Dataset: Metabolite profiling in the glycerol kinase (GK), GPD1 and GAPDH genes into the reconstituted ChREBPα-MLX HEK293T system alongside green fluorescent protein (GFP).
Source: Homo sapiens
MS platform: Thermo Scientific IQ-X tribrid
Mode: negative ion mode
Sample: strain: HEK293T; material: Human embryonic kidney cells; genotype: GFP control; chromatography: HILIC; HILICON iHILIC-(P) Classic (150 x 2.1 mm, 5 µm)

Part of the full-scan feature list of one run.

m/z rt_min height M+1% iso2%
96.009 16.03 5.2e4 - -
162.960 16.03 2.7e4 - -
88.004 16.06 1.5e4 - -
90.971 16.08 2.3e4 - -
121.041 16.11 7.9e4 - -
248.973 16.11 5.8e4 - -
102.019 16.11 4.2e4 - -
73.029 16.11 1.6e4 - -
78.959 16.14 2.2e4 - -
188.939 16.14 1.7e4 - -
88.040 16.17 1.8e5 - -
126.031 16.22 4.7e4 - -
71.014 16.22 1.8e4 - -
122.967 16.27 1.1e5 - -
162.960 16.27 5.8e4 - -
166.957 16.27 5.4e4 - -
244.905 16.27 5.3e4 - -
188.939 16.27 4.2e4 - -
228.931 16.27 3.5e4 - -
310.877 16.27 2.9e4 - -
350.870 16.27 1.5e4 - -
97.029 16.30 1.7e4 - -
134.047 16.33 1.3e5 - -
102.019 16.33 4.6e4 - -
255.233 16.33 3.8e4 - -
94.030 16.38 2.2e4 - -
97.041 16.38 1.7e4 - -
123.045 16.46 2.3e4 - -
101.024 16.49 7.6e4 - -
265.147 16.49 7.0e4 - -
164.071 16.49 2.0e4 - -
197.097 16.49 1.3e4 - -
143.035 16.52 1.8e4 - -
94.983 16.55 2.7e4 - -
113.055 16.55 2.6e4 - -
134.047 16.57 1.4e5 - -
179.056 16.57 1.2e5 - -
89.027 16.57 5.4e4 - -
115.059 16.57 1.9e4 - -
306.171 16.57 1.6e4 - -
101.024 16.65 7.2e4 - -
102.056 16.65 4.8e4 7 -
306.076 16.65 3.5e4 - -
134.047 16.68 1.4e5 - -
96.977 16.68 3.9e4 - -
90.028 16.74 7.9e4 - -
114.902 16.74 2.2e4 - -
132.868 16.74 1.5e4 - -
123.056 16.76 1.5e4 - -
122.967 16.82 1.4e5 - -
204.913 16.82 1.1e5 - -
162.960 16.82 1.1e5 - -
116.928 16.82 7.5e4 - -
244.905 16.82 6.4e4 - -
228.931 16.82 6.1e4 - -
188.939 16.82 6.0e4 - -
166.957 16.82 5.4e4 - -
310.877 16.82 3.5e4 - -
85.999 16.82 3.1e4 - -
178.934 16.82 3.0e4 - -
366.844 16.82 1.5e4 - -
115.004 16.87 1.9e4 - -
146.966 16.90 1.4e4 - -
176.843 16.93 3.9e4 - -
102.019 16.95 5.0e4 - -
126.031 16.95 4.9e4 - -
283.264 16.98 1.9e4 - -
112.985 17.01 1.1e5 - -
95.980 17.01 6.0e4 - -
180.840 17.01 2.5e4 - -
96.977 17.09 3.6e4 - -
120.972 17.12 2.9e4 - -
172.970 17.12 1.9e4 - -
101.061 17.20 2.1e4 - -
126.031 17.23 5.0e4 - -
111.020 17.23 3.8e4 - -
134.047 17.25 1.3e5 - -
112.040 17.28 2.8e4 - -
98.967 17.31 6.5e4 - -
118.051 17.36 1.2e5 - -
75.009 17.36 3.4e4 - -
122.967 17.36 3.2e4 - -
114.020 17.36 1.8e4 - -
162.960 17.36 1.5e4 - -
181.071 17.36 1.5e4 - -
93.034 17.39 2.9e4 - -
122.025 17.42 2.7e4 - -
157.123 17.44 1.4e4 - -
94.984 17.44 1.4e4 - -
127.051 17.47 2.6e4 - -
131.035 17.50 1.7e4 - -
100.040 17.55 3.0e4 - -
91.040 17.55 2.6e4 - -
212.075 17.58 2.7e4 - -
101.024 17.61 7.9e4 - -
128.035 17.63 1.9e5 - -
98.967 17.63 6.6e4 - -
102.019 17.63 4.7e4 - -
89.022 17.63 1.6e4 - -
98.025 17.66 1.2e5 - -
